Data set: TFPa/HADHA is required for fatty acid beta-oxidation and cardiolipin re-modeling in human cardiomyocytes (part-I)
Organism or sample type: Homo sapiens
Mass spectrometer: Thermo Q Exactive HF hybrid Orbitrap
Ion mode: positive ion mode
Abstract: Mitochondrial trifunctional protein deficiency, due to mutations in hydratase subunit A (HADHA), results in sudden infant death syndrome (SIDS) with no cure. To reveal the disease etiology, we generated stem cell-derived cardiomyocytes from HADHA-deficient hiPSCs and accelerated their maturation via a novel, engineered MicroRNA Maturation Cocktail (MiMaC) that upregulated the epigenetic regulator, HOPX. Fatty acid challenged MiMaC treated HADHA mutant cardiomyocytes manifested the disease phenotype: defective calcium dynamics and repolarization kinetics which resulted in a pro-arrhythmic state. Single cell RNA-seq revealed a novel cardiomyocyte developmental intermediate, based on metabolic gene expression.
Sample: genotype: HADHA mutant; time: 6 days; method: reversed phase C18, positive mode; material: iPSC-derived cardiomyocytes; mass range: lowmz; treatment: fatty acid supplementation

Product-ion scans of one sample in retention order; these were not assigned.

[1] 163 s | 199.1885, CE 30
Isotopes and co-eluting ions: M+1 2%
mzs = [199.189, 74.096]
intensities = [100, 2]

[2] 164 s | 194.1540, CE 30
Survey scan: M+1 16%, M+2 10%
mzs = [194.154, 135.044, 98.060]
intensities = [100, 5, 1]

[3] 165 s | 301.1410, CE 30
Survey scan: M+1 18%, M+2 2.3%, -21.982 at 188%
mzs = [301.141, 215.749]
intensities = [100, 1]

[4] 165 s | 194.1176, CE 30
mzs = [194.120, 135.044, 98.060]
intensities = [100, 32, 9]

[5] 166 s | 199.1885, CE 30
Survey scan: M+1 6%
mzs = [199.189, 74.096]
intensities = [100, 2]

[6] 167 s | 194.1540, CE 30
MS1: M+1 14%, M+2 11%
mzs = [194.154, 135.044, 98.060, 84.045]
intensities = [100, 5, 1, 1]

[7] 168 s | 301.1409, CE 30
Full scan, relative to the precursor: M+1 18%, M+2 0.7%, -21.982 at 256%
mzs = [301.141, 82.945]
intensities = [100, 1]

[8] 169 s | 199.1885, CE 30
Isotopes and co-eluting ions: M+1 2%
mzs = [199.189, 74.097, 100.076]
intensities = [100, 2, 1]

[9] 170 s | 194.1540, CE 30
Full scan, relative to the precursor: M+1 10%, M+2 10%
mzs = [194.154, 135.044, 98.060, 84.044]
intensities = [100, 5, 1, 1]

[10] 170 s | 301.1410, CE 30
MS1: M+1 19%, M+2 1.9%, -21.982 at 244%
mzs = [301.141, 214.973]
intensities = [100, 2]

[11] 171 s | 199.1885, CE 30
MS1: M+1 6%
mzs = [199.189, 74.097, 100.076]
intensities = [100, 2, 1]

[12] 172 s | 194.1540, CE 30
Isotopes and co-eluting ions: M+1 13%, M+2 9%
mzs = [194.154, 135.044, 98.060]
intensities = [100, 5, 1]

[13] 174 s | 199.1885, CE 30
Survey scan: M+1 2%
mzs = [199.189, 74.097, 100.075]
intensities = [100, 2, 1]

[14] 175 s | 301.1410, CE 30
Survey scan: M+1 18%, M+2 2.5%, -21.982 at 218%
mzs = [301.141, 214.972]
intensities = [100, 2]

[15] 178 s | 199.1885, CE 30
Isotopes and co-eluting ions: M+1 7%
mzs = [199.189, 74.096]
intensities = [100, 2]

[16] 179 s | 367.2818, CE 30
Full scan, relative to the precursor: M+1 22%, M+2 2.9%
mzs = [367.282, 88.112]
intensities = [100, 1]

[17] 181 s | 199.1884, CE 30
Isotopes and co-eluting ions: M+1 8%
mzs = [199.189, 74.096, 80.948]
intensities = [100, 2, 1]

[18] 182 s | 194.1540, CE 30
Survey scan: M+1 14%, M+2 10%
mzs = [194.154, 135.044, 98.060]
intensities = [100, 4, 1]

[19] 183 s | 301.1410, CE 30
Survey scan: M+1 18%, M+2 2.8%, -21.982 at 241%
mzs = [301.141, 214.744]
intensities = [100, 2]

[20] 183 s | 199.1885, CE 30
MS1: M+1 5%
mzs = [199.189, 74.096, 80.948]
intensities = [100, 2, 1]

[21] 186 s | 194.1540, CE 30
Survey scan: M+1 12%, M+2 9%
mzs = [194.154, 135.044, 104.071, 98.060]
intensities = [100, 4, 1, 1]

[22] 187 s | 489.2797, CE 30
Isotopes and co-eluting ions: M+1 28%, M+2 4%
mzs = [421.292, 90.977, 421.343]
intensities = [100, 19, 2]

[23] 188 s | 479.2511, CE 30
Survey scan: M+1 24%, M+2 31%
mzs = [80.948, 88.112, 421.292, 89.115]
intensities = [100, 10, 9, 2]

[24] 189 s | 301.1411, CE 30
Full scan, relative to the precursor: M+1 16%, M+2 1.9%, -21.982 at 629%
mzs = [301.141, 219.260]
intensities = [100, 1]

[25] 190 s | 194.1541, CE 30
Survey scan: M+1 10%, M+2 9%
mzs = [194.154, 135.044, 98.060]
intensities = [100, 5, 2]

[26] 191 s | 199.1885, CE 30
mzs = [199.189, 74.096, 100.076, 80.947]
intensities = [100, 2, 1, 1]

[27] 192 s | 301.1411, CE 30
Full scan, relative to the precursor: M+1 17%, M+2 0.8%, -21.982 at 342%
mzs = [301.141, 218.758]
intensities = [100, 1]

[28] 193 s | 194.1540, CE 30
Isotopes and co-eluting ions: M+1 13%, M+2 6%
mzs = [194.154, 135.044, 98.060, 84.044]
intensities = [100, 5, 1, 1]

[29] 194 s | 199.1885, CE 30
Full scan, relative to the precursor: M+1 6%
mzs = [199.189, 74.096, 100.076]
intensities = [100, 2, 1]

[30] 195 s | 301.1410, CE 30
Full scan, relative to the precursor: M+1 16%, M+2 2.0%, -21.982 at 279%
mzs = [301.141, 218.744]
intensities = [100, 2]

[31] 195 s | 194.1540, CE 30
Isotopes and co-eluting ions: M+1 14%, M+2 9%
mzs = [194.154, 135.044, 98.060]
intensities = [100, 4, 1]

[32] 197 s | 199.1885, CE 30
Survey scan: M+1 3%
mzs = [199.189, 74.096, 80.948]
intensities = [100, 2, 1]

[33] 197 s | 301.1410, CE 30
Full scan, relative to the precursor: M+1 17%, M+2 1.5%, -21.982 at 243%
mzs = [301.141]
intensities = [100]

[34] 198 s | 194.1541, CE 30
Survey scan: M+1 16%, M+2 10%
mzs = [194.154, 135.044, 98.060]
intensities = [100, 5, 1]

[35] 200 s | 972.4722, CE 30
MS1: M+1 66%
mzs = [88.112]
intensities = [100]

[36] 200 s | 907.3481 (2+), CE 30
mzs = [907.349, 100.812, 515.195, 100.820, 890.383, 226.824, 119.085, 226.853, 909.350]
intensities = [100, 3, 2, 1, 1, 1, 1, 1, 1]

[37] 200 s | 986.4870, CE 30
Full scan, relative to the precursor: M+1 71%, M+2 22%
mzs = [102.128, 85.101]
intensities = [100, 2]

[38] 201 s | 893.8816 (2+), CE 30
mzs = [885.367, 119.086, 886.371, 91.054, 767.290, 807.322, 689.242, 649.212, 768.294, 571.164, 808.324, 690.246, 83.049, 377.055, 120.089, 650.218, 887.368, 729.280, 611.193, 495.134, 98.370, 493.117, 572.167, 455.101, 730.270, 219.249, 98.482, 337.024, 885.532, 531.133, 315.114]
intensities = [100, 89, 56, 29, 28, 23, 22, 19, 16, 11, 10, 9, 9, 8, 7, 6, 5, 5, 5, 4, 3, 3, 3, 2, 2, 2, 2, 2, 2, 1, 1]

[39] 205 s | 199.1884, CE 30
mzs = [199.189, 74.096]
intensities = [100, 2]

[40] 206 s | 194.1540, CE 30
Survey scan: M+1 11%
mzs = [194.154, 135.044, 98.060]
intensities = [100, 4, 1]
